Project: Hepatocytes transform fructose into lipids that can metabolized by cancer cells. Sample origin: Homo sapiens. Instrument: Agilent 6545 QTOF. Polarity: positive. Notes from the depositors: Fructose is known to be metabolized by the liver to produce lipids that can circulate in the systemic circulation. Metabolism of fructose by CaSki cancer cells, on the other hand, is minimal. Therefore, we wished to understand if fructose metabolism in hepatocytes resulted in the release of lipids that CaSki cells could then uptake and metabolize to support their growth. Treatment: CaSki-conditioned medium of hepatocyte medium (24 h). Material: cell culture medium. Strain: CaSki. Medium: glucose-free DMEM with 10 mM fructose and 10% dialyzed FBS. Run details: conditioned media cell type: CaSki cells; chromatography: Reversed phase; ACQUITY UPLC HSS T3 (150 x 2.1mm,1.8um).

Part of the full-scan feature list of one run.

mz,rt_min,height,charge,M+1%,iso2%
637.5,10.71,1.6e3,1,31,-
638.0,10.72,1.1e3,-,-,-
616.0,10.79,1.3e3,-,-,-
615.5,10.81,2.0e3,1,30,-
593.9,10.88,1.3e3,-,-,-
593.4,10.90,2.0e3,1,24,-
310.3,10.97,4.7e3,1,23,-
572.4,10.97,6.9e2,-,-,-
571.4,11.00,1.9e3,-,-,-
571.9,11.00,1.4e3,-,-,-
468.4,11.01,7.2e3,1,30,7
298.3,11.02,1.2e3,1,30,-
283.3,11.03,1.4e3,-,-,-
336.3,11.06,4.6e3,-,-,-
276.3,11.06,2.9e3,1,23,-
374.3,11.06,8.1e2,-,-,-
337.3,11.09,1.3e3,-,-,-
792.8,11.09,7.4e2,-,-,-
549.4,11.10,1.5e3,1,24,-
549.9,11.10,8.4e2,-,-,-
628.2,11.17,6.8e2,-,-,-
527.9,11.21,8.1e2,-,-,-
527.4,11.22,1.1e3,-,-,-
505.4,11.30,1.0e3,-,-,-
505.9,11.31,6.7e2,-,-,-
992.7,11.32,7.1e2,1,62,-
336.3,11.38,7.7e2,-,-,-
948.7,11.43,7.2e2,1,53,-
483.4,11.44,7.9e2,-,-,-
276.3,11.55,1.9e4,1,21,2
904.7,11.56,8.9e2,1,45,-
458.4,11.58,1.1e3,1,36,-
413.3,11.59,1.7e3,1,33,-
478.4,11.59,1.5e3,1,38,-
391.3,11.61,1.1e3,-,-,-
860.7,11.68,9.0e2,1,57,-
283.3,11.69,1.1e3,-,-,-
816.6,11.82,1.1e3,1,47,-
393.3,11.83,9.7e3,1,22,4
458.4,11.83,4.0e3,1,25,-
472.4,11.83,1.1e3,-,-,-
259.2,11.83,1.0e3,-,-,-
371.3,11.84,9.8e3,1,25,4
409.3,11.84,1.1e3,-,-,-
388.3,11.84,9.5e2,-,-,-
336.3,11.85,7.2e2,-,-,-
638.8,11.94,9.4e2,-,-,-
772.6,11.98,9.1e2,-,-,-
728.6,12.11,7.2e2,1,63,-
1094.7,12.15,7.5e2,-,-,-
1094.9,12.20,9.5e2,1,36,-
1095.2,12.24,7.3e2,-,-,-
684.6,12.28,7.2e2,-,-,-
417.2,12.31,1.0e3,-,-,-
724.4,12.32,3.7e3,-,-,-
660.3,12.35,1.4e3,1,38,-
708.4,12.36,1.5e5,1,33,6
722.4,12.36,8.6e4,1,36,6
638.3,12.36,3.2e4,1,30,6
621.3,12.36,2.8e4,1,31,7
643.3,12.36,2.0e4,1,34,6
736.4,12.36,4.7e3,1,43,12
665.3,12.36,3.1e3,1,43,11
659.3,12.37,3.9e3,1,28,13
679.4,12.37,7.6e2,1,52,-
290.3,12.37,2.5e3,1,23,-
694.4,12.38,1.5e3,1,39,-
640.5,12.45,7.2e2,-,-,-
541.4,12.50,1.3e3,1,27,-
540.4,12.52,3.4e3,-,-,-
202.9,12.61,1.1e3,-,-,-
440.9,12.63,1.6e3,-,-,-
283.3,12.66,1.7e3,-,-,-
312.3,12.67,1.5e4,1,20,-
334.3,12.67,2.9e3,1,26,-
304.3,12.68,8.2e2,-,-,-
304.3,12.69,2.6e3,1,24,-
283.3,12.71,2.0e3,-,-,-
280.3,12.71,1.1e3,1,31,-
594.8,12.71,8.7e2,-,-,-
256.3,12.72,1.6e3,-,-,-
284.3,12.74,1.1e3,-,-,-
594.8,12.74,8.4e2,-,-,-
649.7,12.74,7.9e2,1,53,-
362.3,12.74,6.7e2,-,-,-
619.6,12.76,3.1e3,1,46,-
360.3,12.79,2.2e4,-,-,-
376.3,12.80,1.4e3,1,27,-
382.4,12.81,2.6e3,1,23,-
212.2,12.81,2.1e3,-,-,-
170.2,12.81,1.7e3,-,-,-
675.7,12.81,3.4e5,1,47,8
321.3,12.81,8.6e3,1,25,-
361.3,12.81,4.7e3,-,-,-
303.3,12.81,2.0e3,-,-,-
184.2,12.81,1.7e3,-,-,-
338.3,12.82,7.4e5,1,22,2
697.7,12.82,5.8e3,1,46,13
226.2,12.82,2.6e3,-,-,-
254.2,12.82,2.4e3,1,19,-
198.2,12.82,2.0e3,-,-,-
156.1,12.82,1.9e3,-,-,-
290.3,12.83,2.4e3,1,26,-
240.2,12.83,2.1e3,-,-,-
268.3,12.83,1.9e3,1,22,-
296.3,12.83,1.6e3,1,24,-
283.3,12.86,1.1e3,-,-,-
242.9,12.89,2.3e3,-,-,-
594.8,12.99,8.2e2,-,-,-
462.8,13.08,1.1e3,-,-,-
702.2,13.08,8.5e2,1,57,-
697.7,13.19,1.6e3,-,-,-
619.6,13.19,1.2e3,-,-,-
361.3,13.19,1.1e3,-,-,-
338.3,13.20,1.4e5,1,18,2
675.7,13.20,2.1e4,1,44,10
360.3,13.21,3.9e3,-,-,-
321.3,13.21,1.8e3,-,-,-
698.7,13.21,8.2e2,-,-,-
376.3,13.22,7.8e2,-,-,-
620.6,13.22,6.7e2,-,-,-
642.4,13.29,2.1e3,1,46,-
712.5,13.30,2.1e3,1,45,-
318.3,13.38,1.1e3,1,36,-
419.3,13.42,1.2e3,1,43,-
506.4,13.43,1.4e3,-,-,-
441.3,13.56,1.4e3,1,28,-
304.3,13.58,7.6e2,-,-,-
304.3,13.63,1.4e3,1,28,-
304.3,14.03,1.1e3,-,-,-
344.3,14.17,1.2e3,1,26,-
806.5,14.17,1.5e3,-,-,-
801.6,14.19,9.9e3,1,50,15
822.5,14.19,7.7e3,1,44,19
828.6,14.19,1.5e3,1,54,-
219.2,14.20,1.2e3,-,-,-
807.5,14.20,9.2e2,-,-,-
701.7,14.78,1.3e3,1,43,-
318.3,14.79,1.1e3,-,-,-
264.9,14.80,1.5e3,-,-,-
638.4,14.80,1.3e3,-,-,-
652.4,14.80,7.6e2,-,-,-
340.4,14.80,3.6e4,1,23,3
679.7,14.80,2.5e3,1,47,-
362.3,14.81,1.3e3,-,-,-
705.7,14.81,1.0e3,1,61,-
388.4,14.82,1.2e3,-,-,-
639.4,14.82,6.6e2,-,-,-
366.4,14.83,1.0e4,1,28,4
568.5,14.88,2.1e3,1,39,-
536.5,14.94,1.3e3,1,29,-
522.5,14.95,1.6e3,1,35,-
741.6,14.95,8.5e2,-,-,-
670.5,14.97,1.5e3,1,44,-
740.5,14.98,1.5e3,-,-,-
304.3,15.03,1.6e3,-,-,-
318.3,15.10,7.6e2,-,-,-
366.4,15.17,2.1e3,1,32,-
553.4,15.26,1.0e3,-,-,-
531.4,15.27,1.5e3,1,36,-
618.5,15.27,1.1e3,1,52,-
632.5,15.27,6.9e2,-,-,-
332.3,15.34,1.2e3,-,-,-
569.4,15.35,1.7e3,1,40,-
634.5,15.35,8.1e2,-,-,-
318.3,15.36,1.6e3,-,-,-
564.4,15.36,1.2e3,1,40,-
332.3,15.80,1.3e3,-,-,-
318.3,15.83,7.0e2,-,-,-
552.5,15.90,1.6e3,1,39,-
465.4,15.90,9.4e2,1,38,-
566.5,15.90,7.1e2,1,55,-
487.4,15.91,1.2e3,-,-,-
283.3,16.00,9.6e2,-,-,-
332.3,16.28,8.4e2,-,-,-
651.6,16.42,1.7e3,1,41,-
673.6,16.46,6.8e2,-,-,-
597.5,16.59,2.4e3,1,37,-
698.6,16.59,2.2e3,1,54,15
684.6,16.60,4.1e3,1,52,15
368.4,16.60,1.8e3,1,34,23
369.4,16.62,1.1e3,1,36,-
283.3,16.68,9.1e2,-,-,-
346.3,16.75,7.0e2,-,-,-
358.3,16.76,9.3e2,-,-,-
346.3,17.03,1.7e3,1,28,-
924.3,17.04,8.6e2,-,-,-
1215.7,17.05,1.2e3,1,85,-
925.3,17.05,8.3e2,1,84,-
371.3,17.05,7.2e2,-,-,-
1194.8,17.06,4.4e3,1,77,-
338.3,17.07,3.8e3,1,24,-
265.3,17.07,1.1e3,-,-,-
256.3,17.08,6.5e3,-,-,-
281.3,17.08,9.2e2,-,-,-
282.3,17.08,4.0e4,1,18,7
592.6,17.08,3.6e3,1,45,17
563.6,17.09,7.1e2,-,-,-
280.3,17.10,4.1e3,-,-,-
780.6,17.11,1.1e3,1,58,-
777.5,17.11,8.7e2,1,40,-
257.3,17.12,1.1e3,-,-,-
385.3,17.13,2.1e3,1,30,-
694.5,17.25,6.7e2,1,35,-
617.5,17.31,1.0e3,1,47,-
582.5,17.32,8.7e2,-,-,-
552.4,17.32,7.9e2,-,-,-
530.4,17.33,8.5e2,-,-,-
673.5,17.40,7.3e2,1,41,-
760.6,17.42,7.6e2,1,33,-
550.6,17.48,2.0e3,1,39,-
497.4,17.58,7.5e2,-,-,-
513.4,17.59,2.0e3,1,31,17
605.3,17.85,1.7e4,1,34,6
764.6,18.00,1.5e3,1,47,-
360.4,18.02,1.9e3,1,30,-
650.6,18.05,9.0e2,1,65,-
563.5,18.05,7.8e2,1,49,-
585.4,18.06,1.0e3,-,-,-
761.6,18.09,6.7e2,-,-,-
696.5,18.10,1.5e3,1,47,-
529.5,18.10,1.1e3,1,41,-
283.3,18.23,8.1e2,-,-,-
537.5,18.31,2.9e3,-,-,-
624.6,18.34,4.1e3,1,42,11
575.5,18.34,6.8e2,1,41,-
538.5,18.35,1.3e3,1,27,-
559.5,18.36,4.1e3,1,40,11
638.7,18.36,2.2e3,1,47,-
514.4,18.53,8.0e2,1,49,-
569.5,18.55,1.5e3,1,44,-
529.5,18.55,1.5e3,1,39,-
585.4,18.56,9.9e2,1,38,-
537.5,18.59,6.7e2,-,-,-
374.4,18.65,1.5e3,1,36,-
688.4,18.81,6.7e2,-,-,-
722.5,18.83,1.2e3,-,-,-
701.4,18.83,4.5e3,1,46,21
1363.9,18.83,1.5e3,-,-,-
1365.9,18.83,7.9e2,-,-,-
750.6,18.84,5.9e5,1,54,11
764.6,18.84,3.4e5,1,54,11
663.5,18.84,1.6e5,1,37,6
685.4,18.84,4.7e4,1,39,8
680.5,18.84,3.5e4,1,39,8
778.6,18.84,2.3e4,1,51,12
1347.9,18.84,1.2e4,1,92,-
707.5,18.84,6.9e3,1,49,13
736.5,18.84,5.9e3,1,45,14
1342.9,18.84,4.2e3,1,98,-
753.4,18.84,1.0e3,-,-,-
792.6,18.85,1.3e3,1,65,29
1364.9,18.86,1.4e3,-,-,-
607.4,18.86,6.8e2,-,-,-
721.5,18.87,1.9e3,-,-,-
512.4,19.14,3.7e3,1,37,9
388.4,19.37,7.0e2,-,-,-
587.5,19.49,3.9e3,-,-,-
652.7,19.50,4.1e3,1,53,18
565.6,19.50,3.6e3,1,36,10
666.7,19.51,2.2e3,1,50,-
588.6,19.51,1.4e3,1,28,-
591.5,19.74,8.4e2,1,59,-
684.2,19.89,9.3e2,-,-,-
163.1,19.99,5.6e3,1,13,-
618.6,19.99,6.7e2,1,60,-
475.4,19.99,5.0e4,1,27,4
553.5,19.99,2.2e4,1,31,6
419.4,19.99,1.8e4,1,26,5
531.5,19.99,4.5e3,1,40,10
167.1,19.99,1.5e3,-,-,-
548.5,20.00,3.3e5,1,37,5
569.4,20.00,1.8e4,1,32,11
402.4,20.00,3.9e3,1,37,-
205.1,20.00,1.6e3,-,-,-
219.2,20.01,2.5e3,1,21,-
575.5,20.02,9.8e2,1,53,-
283.3,20.08,7.8e2,-,-,-
529.5,20.39,3.0e3,1,37,-
680.7,20.44,9.7e2,1,52,-
615.6,20.45,1.3e3,-,-,-
593.6,20.48,7.9e2,1,50,-
283.3,20.52,8.6e2,-,-,-
671.5,20.59,1.2e3,1,63,-
619.5,20.63,1.5e3,1,45,-
758.2,20.76,2.8e3,1,72,-
760.2,20.77,1.9e3,1,41,22
227.0,20.83,7.0e2,-,-,-
792.6,20.84,1.3e3,-,-,-
705.5,21.07,1.1e3,1,51,-
722.5,21.07,6.9e2,1,51,-
808.6,21.07,6.8e2,-,-,-
727.5,21.08,1.2e3,-,-,-
792.6,21.09,7.6e3,1,50,-
806.6,21.09,3.9e3,-,-,-
283.3,21.10,8.7e2,-,-,-
807.6,21.11,2.2e3,-,-,-
794.6,21.11,1.2e3,-,-,-
728.5,21.13,7.1e2,-,-,-
749.5,21.23,1.4e3,-,-,-
727.6,21.23,7.5e2,-,-,-
703.6,21.32,1.3e3,-,-,-
820.6,21.35,7.5e2,-,-,-
647.5,21.35,1.6e4,1,40,8
647.6,21.43,8.5e2,1,43,-
859.3,21.48,1.9e3,1,80,-
832.2,21.49,4.6e3,1,77,-
936.3,22.04,6.6e2,1,59,-
933.3,22.05,1.5e3,1,92,-
908.3,22.06,1.4e3,1,56,29
906.3,22.07,1.7e3,1,84,-
711.6,22.09,1.4e3,1,39,-
724.7,22.18,6.7e2,1,66,-
687.6,22.25,8.2e2,-,-,-
735.6,22.29,2.0e3,1,58,20
757.6,22.32,1.7e3,1,46,-
679.6,22.32,1.3e3,-,-,-
980.3,22.50,8.7e2,1,81,-
750.7,22.51,1.9e3,-,-,-
1007.3,22.51,9.5e2,1,87,-
764.7,22.51,8.3e2,1,59,-
751.7,22.53,9.9e2,-,-,-
685.6,22.53,9.6e2,-,-,-
689.6,22.61,7.5e2,1,61,-
383.3,22.67,1.5e3,-,-,-
384.3,22.67,6.6e2,-,-,-
766.7,22.77,1.2e3,-,-,-
752.7,22.78,2.7e3,1,62,18
687.6,22.79,1.9e3,1,43,-
752.7,22.81,2.7e3,1,61,18
767.7,22.81,8.5e2,-,-,-
1081.3,22.86,7.9e2,1,101,-
920.8,23.15,7.1e2,1,61,-
752.7,23.17,9.5e2,1,62,-
1155.3,23.18,7.2e2,1,113,-
872.8,23.44,8.4e2,1,78,-
898.8,23.61,7.6e2,1,72,-
1143.0,23.67,1.6e3,1,71,27
283.3,23.67,1.2e3,-,-,-
822.8,23.68,1.7e3,1,66,-
892.8,23.68,8.7e2,1,65,-
1157.0,23.68,7.7e2,1,77,-
853.7,23.70,1.2e3,1,45,-
848.8,23.71,2.7e3,1,58,21
918.8,23.71,1.4e3,1,56,-
944.9,23.72,1.2e3,1,65,29
879.7,23.73,1.0e3,-,-,-
874.8,23.73,2.6e3,1,63,23
900.8,23.73,8.0e2,1,72,-
283.3,23.78,1.1e3,-,-,-
515.4,23.92,8.0e2,1,42,-
920.9,23.98,1.8e3,1,63,20
876.8,23.99,3.6e3,1,66,20
824.8,23.99,6.8e2,1,64,-
850.8,24.00,2.9e3,1,65,16
855.7,24.00,9.5e2,1,63,-
934.9,24.00,7.7e2,1,49,-
946.9,24.01,1.8e3,1,73,25
881.8,24.01,1.0e3,1,64,-
903.8,24.01,1.0e3,1,42,-
515.4,24.03,7.8e2,-,-,-
902.8,24.04,1.1e3,-,-,-
714.6,24.08,1.7e3,1,48,-
369.4,24.08,9.4e2,-,-,-
283.3,24.10,9.5e2,-,-,-
515.4,24.16,8.6e2,-,-,-
283.3,24.17,9.9e2,-,-,-
283.3,24.23,1.1e3,-,-,-
369.4,24.27,8.8e3,1,27,4
695.6,24.27,1.7e3,1,53,-
878.8,24.27,1.1e3,1,70,29
690.6,24.28,9.8e3,1,52,13
948.9,24.28,1.0e3,1,59,-
904.8,24.29,1.1e3,1,72,-
974.9,24.30,6.9e2,1,71,-
515.4,24.32,9.8e2,-,-,-
283.3,24.44,1.2e3,-,-,-
640.6,24.48,1.2e3,1,60,-
666.6,24.49,7.8e3,1,50,11
671.6,24.49,1.1e3,1,57,-
369.4,24.50,1.3e4,1,25,4
692.6,24.52,1.5e3,1,66,21
515.4,24.59,1.1e3,-,-,-
283.3,24.65,1.4e3,-,-,-
515.4,24.65,1.1e3,-,-,-
515.4,24.70,1.2e3,-,-,-
1324.2,24.80,1.1e3,1,108,-
668.6,24.80,1.3e4,1,44,12
1020.0,24.80,1.1e3,1,77,28
369.4,24.82,3.7e4,1,24,4
161.1,24.82,9.8e2,-,-,-
1298.2,24.83,8.9e2,1,97,-
642.6,24.85,1.4e3,1,51,-
515.4,24.90,1.3e3,-,-,-
529.4,24.99,9.3e2,-,-,-
515.4,25.00,1.3e3,-,-,-
239.2,25.00,7.5e2,-,-,-
515.4,25.04,1.5e3,-,-,-
283.3,25.04,1.5e3,-,-,-
369.4,25.15,1.1e3,-,-,-
